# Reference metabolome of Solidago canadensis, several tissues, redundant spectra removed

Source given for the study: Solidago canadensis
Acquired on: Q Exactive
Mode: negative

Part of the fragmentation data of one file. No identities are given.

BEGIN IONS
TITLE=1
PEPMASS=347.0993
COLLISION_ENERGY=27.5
59.013 100
69.893 16
71.013 9
85.029 5
96.969 3
101.024 8
110.125 3
113.023 5
125.024 5
139.160 3
161.045 11
END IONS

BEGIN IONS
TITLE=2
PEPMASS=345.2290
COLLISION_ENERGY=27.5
57.033 2
59.013 87
69.033 3
71.013 3
83.049 2
85.029 6
93.034 2
95.049 3
97.029 4
97.065 2
99.080 2
107.049 2
109.028 2
109.065 2
117.034 2
121.029 2
123.081 3
132.021 2
133.029 38
134.037 5
135.045 50
136.048 3
137.096 4
149.096 3
161.024 80
162.028 5
165.128 7
167.108 6
177.092 6
179.035 19
191.056 2
301.182 15
327.218 6
345.229 100
END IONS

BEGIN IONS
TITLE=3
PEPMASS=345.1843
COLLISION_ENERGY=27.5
59.013 100
123.045 47
124.015 33
133.028 41
135.044 45
161.023 41
183.151 30
192.859 31
206.128 27
225.031 29
262.003 32
290.971 34
291.196 42
END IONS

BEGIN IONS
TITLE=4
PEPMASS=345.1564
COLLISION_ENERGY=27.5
55.018 1
57.033 2
58.005 2
59.013 53
71.013 28
72.992 4
73.029 2
83.013 2
85.028 6
87.008 2
89.023 23
93.034 2
95.013 3
101.024 18
113.024 8
119.034 13
121.102 38
122.104 2
137.097 7
165.092 56
166.095 3
173.045 1
179.055 1
183.102 36
184.106 2
191.056 4
345.156 100
END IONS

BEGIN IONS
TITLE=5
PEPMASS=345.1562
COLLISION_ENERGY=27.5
57.033 2
58.005 4
59.013 100
71.013 67
72.992 5
73.028 3
83.013 2
85.028 15
87.008 5
89.023 79
93.034 5
95.013 4
96.959 8
101.023 38
113.024 27
119.034 33
121.101 42
122.105 2
131.034 4
132.045 8
133.053 4
143.034 7
161.045 4
165.043 7
173.045 3
179.056 9
183.103 2
191.056 23
257.131 6
265.145 2
301.119 5
327.162 3
345.157 33
END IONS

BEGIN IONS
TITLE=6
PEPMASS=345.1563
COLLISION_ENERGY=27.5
57.033 3
58.005 3
59.013 57
71.013 54
73.028 9
83.013 5
85.028 22
87.007 4
89.023 31
93.034 10
95.013 4
97.029 3
99.008 4
101.023 33
106.065 3
113.024 22
119.034 14
121.102 15
132.045 20
133.053 7
134.060 3
143.034 3
159.030 3
161.045 12
165.043 12
165.091 5
173.045 4
183.102 15
191.056 58
209.033 3
214.124 3
215.119 3
257.130 10
283.108 4
301.120 8
345.156 100
END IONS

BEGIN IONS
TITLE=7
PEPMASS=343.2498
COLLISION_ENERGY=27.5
59.013 4
121.102 9
127.112 2
137.097 2
139.112 2
171.102 60
172.106 3
293.213 2
343.250 100
END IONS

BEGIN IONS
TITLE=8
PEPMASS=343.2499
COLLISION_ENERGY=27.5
59.013 4
69.033 1
71.013 1
83.049 2
89.023 1
97.065 1
99.081 7
121.029 1
121.102 2
125.096 1
127.112 1
137.096 2
139.112 1
165.128 1
171.102 19
172.106 1
175.112 1
193.123 13
194.127 1
197.154 1
211.134 3
225.150 19
226.154 1
243.161 6
244.164 1
293.214 2
297.978 1
299.204 1
311.222 1
313.000 1
313.037 1
325.242 1
328.025 1
343.250 100
END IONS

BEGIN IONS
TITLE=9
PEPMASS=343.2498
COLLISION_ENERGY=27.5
59.013 4
69.033 1
83.049 1
97.065 1
99.081 4
121.028 1
121.102 5
125.096 1
127.112 1
137.096 2
139.112 1
171.102 36
172.105 1
193.123 9
211.134 2
225.150 10
243.161 4
289.182 4
293.212 3
297.976 1
312.999 1
328.023 1
343.250 100
END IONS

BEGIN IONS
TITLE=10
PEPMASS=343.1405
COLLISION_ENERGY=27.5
59.013 100
71.013 7
85.028 2
89.023 8
101.024 4
113.024 3
119.034 3
END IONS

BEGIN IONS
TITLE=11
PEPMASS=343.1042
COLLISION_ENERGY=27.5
59.013 79
69.033 3
71.013 3
87.008 8
93.034 2
97.029 2
98.024 2
99.044 5
101.023 3
111.008 4
113.024 2
121.029 100
122.031 4
130.087 8
135.044 2
141.018 2
152.071 3
283.084 2
309.146 11
326.172 7
328.022 2
343.104 2
END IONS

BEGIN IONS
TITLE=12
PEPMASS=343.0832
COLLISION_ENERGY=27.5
59.013 2
71.013 4
93.034 8
108.021 18
109.029 37
115.003 5
119.050 3
121.029 16
122.037 7
123.044 4
132.057 2
133.065 2
135.044 5
145.065 6
189.056 6
226.064 16
227.071 25
237.092 6
253.087 3
255.103 100
256.106 9
343.083 31
END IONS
